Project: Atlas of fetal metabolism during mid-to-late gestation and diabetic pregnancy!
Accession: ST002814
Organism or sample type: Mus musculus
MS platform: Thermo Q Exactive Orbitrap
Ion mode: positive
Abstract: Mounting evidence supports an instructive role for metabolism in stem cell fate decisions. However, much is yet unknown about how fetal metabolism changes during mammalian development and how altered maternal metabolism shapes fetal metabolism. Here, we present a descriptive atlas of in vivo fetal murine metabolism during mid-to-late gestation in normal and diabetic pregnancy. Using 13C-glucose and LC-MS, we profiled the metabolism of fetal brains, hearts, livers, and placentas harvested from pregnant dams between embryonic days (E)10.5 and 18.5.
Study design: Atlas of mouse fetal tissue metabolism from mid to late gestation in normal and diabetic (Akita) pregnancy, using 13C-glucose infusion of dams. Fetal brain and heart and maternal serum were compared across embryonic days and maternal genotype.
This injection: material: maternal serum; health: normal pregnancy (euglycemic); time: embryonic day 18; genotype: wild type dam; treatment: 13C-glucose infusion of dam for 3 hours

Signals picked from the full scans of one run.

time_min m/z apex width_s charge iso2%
23.26 218.2106 3.4e4 41 - -
23.26 338.3402 3.4e4 40 - -
23.26 315.0783 2.9e4 45 - -
23.26 400.8858 2.7e4 83 - -
23.26 225.1952 2.0e4 40 - -
23.26 165.1018 1.5e4 37 - -
23.26 181.1328 1.4e4 41 - -
23.26 184.1689 1.4e4 52 - -
23.26 433.3543 1.3e4 34 - -
23.26 181.1693 1.1e4 34 - -
23.26 223.1796 1.1e4 27 - -
23.26 222.1842 9.7e3 20 - -
23.26 236.2001 9.5e3 34 - -
23.26 168.1377 9.1e3 184 - -
23.26 179.1172 8.4e3 28 - -
23.26 245.2002 7.7e3 27 - -
23.26 136.1117 7.6e3 45 - -
23.32 274.2728 1.7e5 41 1 -
23.32 246.2417 9.6e4 41 1 -
23.32 122.0598 5.6e4 31 - -
23.32 202.1220 3.8e4 41 - -
23.32 226.1583 1.1e4 18 - -
23.32 195.1850 1.0e4 37 - -
23.32 219.1483 9.3e3 71 - -
23.38 138.0658 1.5e4 62 - -
23.38 144.0803 9.1e3 45 - -
23.43 150.0755 3.5e3 50 - -
23.55 270.3141 6.5e3 39 - -
23.55 85.0511 3.5e3 36 - -
23.61 214.2519 1.6e4 64 - -
23.61 147.0759 1.3e4 148 - -
23.61 298.3453 5.1e3 29 - -
23.61 392.9578 4.6e3 132 - -
23.67 89.0712 3.9e3 25 - -
23.67 141.0653 3.6e3 36 - -
23.73 242.2830 1.8e4 54 1 -
23.73 145.9849 4.2e3 79 - -
23.85 134.0443 3.9e3 43 - -
23.91 346.0185 7.4e3 90 - -
23.91 194.9965 5.7e3 161 - -
